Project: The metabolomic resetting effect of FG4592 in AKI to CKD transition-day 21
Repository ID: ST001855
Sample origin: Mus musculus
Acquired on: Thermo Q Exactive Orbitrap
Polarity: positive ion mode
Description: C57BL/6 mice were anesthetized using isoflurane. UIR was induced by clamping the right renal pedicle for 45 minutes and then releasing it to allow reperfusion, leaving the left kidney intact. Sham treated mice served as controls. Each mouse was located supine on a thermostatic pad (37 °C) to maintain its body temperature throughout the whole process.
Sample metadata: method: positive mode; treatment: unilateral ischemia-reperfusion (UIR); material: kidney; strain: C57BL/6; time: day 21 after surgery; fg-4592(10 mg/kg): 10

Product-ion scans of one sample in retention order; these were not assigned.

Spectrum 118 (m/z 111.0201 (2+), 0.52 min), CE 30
strong (>30%): 69.0705 87.0045 88.0046 92.6746 97.0098
medium (5-30%): 55.0549 70.0659 78.0342 83.3935 88.5037 96.0097 115.9637

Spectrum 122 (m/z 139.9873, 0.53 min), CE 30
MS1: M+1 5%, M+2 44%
strong (>30%): 74.8494 88.6844 92.6736 103.6521

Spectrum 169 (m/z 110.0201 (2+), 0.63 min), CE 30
strong (>30%): 87.0044
medium (5-30%): 69.0705 82.0656 87.5060 88.0046 96.0096 97.0098 98.5123 113.9638 131.9742
weak (<5%): 55.0550 67.0548 68.0501 77.9992 83.0496 83.0608 86.0067 86.5059 94.0122

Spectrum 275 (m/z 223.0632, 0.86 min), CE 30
strong (>30%): 149.0232
medium (5-30%): 57.0706 155.9745 165.0545 177.9563 200.9724
weak (<5%): 58.0659 93.0701 121.0647 150.0263 156.9827 159.9687 167.0337 223.0628

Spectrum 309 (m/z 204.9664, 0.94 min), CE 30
strong (>30%): 57.0706 149.0232
weak (<5%): 150.0265 163.9399 167.0337 181.9506

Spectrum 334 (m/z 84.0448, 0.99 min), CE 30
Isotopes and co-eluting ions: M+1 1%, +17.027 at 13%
strong (>30%): 84.0448
medium (5-30%): 56.0503
weak (<5%): 53.0030 55.0550 57.0343 67.0549

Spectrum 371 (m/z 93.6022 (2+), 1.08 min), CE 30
strong (>30%): 53.0394 57.0581 71.0735 91.0546
medium (5-30%): 58.0659 70.0657 71.0296 71.5752 72.0813 77.0391 80.0349 84.0812 85.0890 92.0580 96.0528 105.0450 112.1122
weak (<5%): 51.0581 55.0549 67.0548 81.0339 82.5376 113.1154

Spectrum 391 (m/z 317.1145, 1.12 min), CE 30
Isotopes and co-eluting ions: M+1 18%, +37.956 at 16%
strong (>30%): 50.0358 54.9558 71.0862 79.9555 84.0809 97.0732 103.9416 131.9295 145.8209 176.9834 260.1541

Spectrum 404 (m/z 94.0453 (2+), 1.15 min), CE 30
strong (>30%): 71.0296 80.0348
medium (5-30%): 59.5218 68.5270 71.5301 72.0283 78.0374 80.5354 82.5375
weak (<5%): 62.0243 81.0334 83.0383 91.0546 91.5427 94.0454 100.0246 118.0349

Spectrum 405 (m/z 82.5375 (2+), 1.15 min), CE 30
strong (>30%): 71.0296
medium (5-30%): 59.5218 68.5270 71.5301 72.0283 78.0374 80.0348 82.5375 100.0246 118.0350
weak (<5%): 50.5164 58.9985 60.0221 60.5206 62.0243 69.0274 77.0088 80.5353 81.0334

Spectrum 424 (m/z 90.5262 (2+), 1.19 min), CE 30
strong (>30%): 56.9655 67.5105 76.5157
medium (5-30%): 71.0296 72.0814 79.0183 80.0349 85.5209 88.0235
weak (<5%): 58.5052 97.0289

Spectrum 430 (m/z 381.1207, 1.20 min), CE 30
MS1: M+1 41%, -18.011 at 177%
strong (>30%): 297.0641
medium (5-30%): 232.9284 250.9384 253.0746 271.0858 279.0536 315.0752 320.0799
weak (<5%): 234.9602 241.0018 261.0435 298.0685

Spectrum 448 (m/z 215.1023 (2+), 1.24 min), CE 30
strong (>30%): 152.0705 175.0732 349.1385 366.1656
medium (5-30%): 72.0814 74.0243 74.0972 82.0656 84.0812 102.0917 110.0716 124.0759 127.1117 128.0708 141.0002 143.0654 152.5725 158.0271 160.5839 175.5748 183.5866 192.9776 259.1446 293.1494 303.1345 322.1766 350.1416 367.1678

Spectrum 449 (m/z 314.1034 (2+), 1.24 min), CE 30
strong (>30%): 162.0759
medium (5-30%): 62.0607 81.0340 109.0286 142.0264 144.0655 163.0794
weak (<5%): 57.0706 60.0452 71.0861 72.0450 84.0448 85.0288 85.1015 96.0447 124.0161 126.0549 127.0391 208.0370 225.0158 268.0573

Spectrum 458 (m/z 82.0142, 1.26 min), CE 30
strong (>30%): 71.0296 80.0348
medium (5-30%): 53.0394 78.0374 79.0547
weak (<5%): 55.0550 56.9655 58.9985 62.0242 77.0088

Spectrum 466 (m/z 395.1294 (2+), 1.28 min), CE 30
strong (>30%): 62.0608 85.0289 162.0759 191.0767 306.1178
medium (5-30%): 69.0340 109.0287 127.0392 142.0261 144.0656 145.0493 239.9717 288.1074 346.0689 447.1378
weak (<5%): 72.0450 81.0340 140.0706 152.0715 167.7392 220.0373 221.9621 228.0843 268.0577 286.0688 324.1306 364.0791 486.1785

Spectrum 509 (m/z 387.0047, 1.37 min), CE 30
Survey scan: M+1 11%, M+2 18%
strong (>30%): 110.0715 235.0565 251.0302
medium (5-30%): 151.9508 213.0746 219.0828
weak (<5%): 175.0246 196.0488 223.1075 223.9456 253.0923

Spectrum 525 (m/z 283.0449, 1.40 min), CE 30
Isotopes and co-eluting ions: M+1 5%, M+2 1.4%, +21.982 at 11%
strong (>30%): 142.0263

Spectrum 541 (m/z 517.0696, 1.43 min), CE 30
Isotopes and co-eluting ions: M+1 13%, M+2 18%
strong (>30%): 142.0262
weak (<5%): 267.0406

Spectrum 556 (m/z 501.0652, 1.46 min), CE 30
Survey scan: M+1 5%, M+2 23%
strong (>30%): 126.0219
medium (5-30%): 251.0363

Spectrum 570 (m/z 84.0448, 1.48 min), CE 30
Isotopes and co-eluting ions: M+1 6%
strong (>30%): 56.0502 84.0448

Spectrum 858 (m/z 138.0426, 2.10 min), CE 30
strong (>30%): 94.0402 110.0350 119.0354

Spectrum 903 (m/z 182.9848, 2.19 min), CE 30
strong (>30%): 123.0440 136.0755 165.0544
medium (5-30%): 113.9638 119.0492 137.0791 147.0439 166.0578
weak (<5%): 91.0543 124.0473 131.9743 141.9588 148.0473 159.9686

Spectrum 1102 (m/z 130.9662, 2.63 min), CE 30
strong (>30%): 86.0967
medium (5-30%): 69.0704 84.0448

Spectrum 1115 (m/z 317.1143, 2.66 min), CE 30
strong (>30%): 54.1934 78.0649 86.0968 107.6255 131.4014 160.0881 168.6004 186.3495

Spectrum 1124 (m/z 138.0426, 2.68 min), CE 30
strong (>30%): 81.0705 94.0402 110.0350 119.0353

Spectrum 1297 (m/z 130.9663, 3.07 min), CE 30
strong (>30%): 86.0967
medium (5-30%): 84.0448

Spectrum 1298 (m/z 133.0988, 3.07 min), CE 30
strong (>30%): 86.0968
medium (5-30%): 87.1001

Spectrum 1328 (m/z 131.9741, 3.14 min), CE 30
strong (>30%): 86.0968

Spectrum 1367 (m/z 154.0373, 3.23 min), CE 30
strong (>30%): 110.0350
medium (5-30%): 72.9377 111.0385 113.9637 128.0456 131.9741 135.9453 136.0140

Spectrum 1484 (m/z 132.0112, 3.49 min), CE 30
strong (>30%): 86.0968
weak (<5%): 69.0704 72.9376 86.0063 113.9637

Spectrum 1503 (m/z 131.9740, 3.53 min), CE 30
strong (>30%): 86.0968
weak (<5%): 69.0705 72.9376 86.0063 87.1000

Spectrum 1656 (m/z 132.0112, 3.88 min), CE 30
strong (>30%): 86.0968

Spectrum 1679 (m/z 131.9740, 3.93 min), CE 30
strong (>30%): 86.0968
weak (<5%): 87.1001

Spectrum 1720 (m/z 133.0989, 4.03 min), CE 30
strong (>30%): 86.0968
medium (5-30%): 87.1001

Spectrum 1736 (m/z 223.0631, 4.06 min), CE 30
strong (>30%): 149.0231
medium (5-30%): 57.0706 155.9743 165.0544 177.9560 200.9721
weak (<5%): 58.0658 93.0703 119.0488 121.0650 150.0264 156.9822 167.0334 178.1221 204.1055 223.0621

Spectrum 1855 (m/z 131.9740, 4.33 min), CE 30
strong (>30%): 86.0968
medium (5-30%): 72.9376
weak (<5%): 69.0704 90.9479 113.9637 131.9741

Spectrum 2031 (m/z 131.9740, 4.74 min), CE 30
strong (>30%): 86.0967
medium (5-30%): 72.9376
weak (<5%): 69.0704 85.0481 90.9480 113.9637 131.9741

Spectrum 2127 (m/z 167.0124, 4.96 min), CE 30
strong (>30%): 120.0808 149.0231
medium (5-30%): 84.9601 102.9704 121.0841 150.0267
weak (<5%): 94.0650 107.0851 108.0447 120.9806 121.0281 121.0645 121.1008 122.0594 124.0500 125.0703 126.0546 131.0488 138.0547 139.0863 140.0705 143.9963 149.0594 149.0710 149.9401 150.0545

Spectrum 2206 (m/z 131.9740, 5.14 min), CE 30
strong (>30%): 86.0968
medium (5-30%): 72.9376
weak (<5%): 69.0704 85.0480 90.9480 113.9637 131.9741

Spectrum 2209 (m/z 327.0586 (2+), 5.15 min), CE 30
strong (>30%): 112.0507 136.0616
medium (5-30%): 176.9948
weak (<5%): 97.0288 113.0541 137.0660 150.0546 348.0696

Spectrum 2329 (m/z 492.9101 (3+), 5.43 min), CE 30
strong (>30%): 102.0551 106.0500 129.1021
medium (5-30%): 129.0659 130.0499 136.0622 187.0712 187.1431 195.1125 217.0812 222.1227 240.1336 256.0914 258.1075 258.1438 472.2775
weak (<5%): 141.1021 199.0709 213.1220 215.1385 326.1675 510.1006 556.3225 682.9849 859.0990 1027.4921 1064.1781 1155.2010

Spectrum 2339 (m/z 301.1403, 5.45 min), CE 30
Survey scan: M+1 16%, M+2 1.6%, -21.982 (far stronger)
strong (>30%): 301.1406
medium (5-30%): 70.0657 84.0812 86.0967 136.0611 245.0784
weak (<5%): 99.0809

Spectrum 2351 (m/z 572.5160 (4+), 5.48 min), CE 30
strong (>30%): 218.1497 249.0866 518.2565 718.3334
medium (5-30%): 169.0969 173.0912 184.1077 195.0762 196.0605 200.1387 207.0757 212.1029 219.1536 224.1023 244.0912 266.1129 298.1400 629.2889 644.8065 663.2967 696.3259 719.3433 846.4257 847.4366 1138.4076 2030.1740 2097.7820 2274.3044

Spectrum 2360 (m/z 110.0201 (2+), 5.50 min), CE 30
strong (>30%): 87.0043 96.0095
medium (5-30%): 69.0704 82.0655 87.5058 94.0121 97.0097 98.5122 113.9637 131.9741
weak (<5%): 55.0550 67.0548 68.0500 77.9990 83.0494 86.0067 88.0044 88.0234 96.5110 154.9899

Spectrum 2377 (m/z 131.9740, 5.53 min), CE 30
strong (>30%): 86.0967
weak (<5%): 69.0704 72.9376 85.0481 87.0999 90.9479 113.9636 131.9740

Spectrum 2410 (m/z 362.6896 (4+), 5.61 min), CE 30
strong (>30%): 110.0714 115.0866 438.2198 486.7436 487.2479 506.7502 507.2553
medium (5-30%): 130.0503 156.0761 181.0965 186.0761 209.0916 226.1179 276.9888 278.3965 304.1356 409.2299 419.7134 438.7215 487.7480 523.9509 647.1556 729.9052 787.6771 998.3185 1025.0607 1356.1881 1387.2112

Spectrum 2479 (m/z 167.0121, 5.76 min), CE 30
strong (>30%): 120.0808
medium (5-30%): 121.0842
weak (<5%): 131.0490

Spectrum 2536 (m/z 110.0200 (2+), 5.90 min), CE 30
strong (>30%): 87.0044 96.0096
medium (5-30%): 69.0704 87.5059 97.0096 98.5122 113.9637 131.9741
weak (<5%): 55.0550 66.4911 68.0501 72.9375 77.9989 82.0655 86.0067 86.5057 88.0044 94.0121 96.5110 154.9900

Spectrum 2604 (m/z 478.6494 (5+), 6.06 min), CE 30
strong (>30%): 171.1125 187.1441 195.0758 230.1129 519.2875 525.9406 624.8098 648.3287 688.8564 689.3551 739.3748 776.3872 905.4291 906.4387 1018.5090 1119.5636
medium (5-30%): 240.1331 379.6928 526.2723 616.3076 625.3043 649.3259 760.3745 787.9041 973.3641 1270.8752 1291.5164 1416.1849

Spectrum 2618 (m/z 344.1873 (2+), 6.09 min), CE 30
strong (>30%): 60.0451 70.0657 86.0969 129.1021 154.0496 155.0814 171.0759 189.0867 204.1342 217.0815
medium (5-30%): 72.0812 84.0812 92.6731 102.0912 113.0477 116.0704 126.0545 127.0863 130.1055 241.6030 276.4025 297.0644 299.1053 302.1440 471.2953 492.7227 628.2034 665.7268
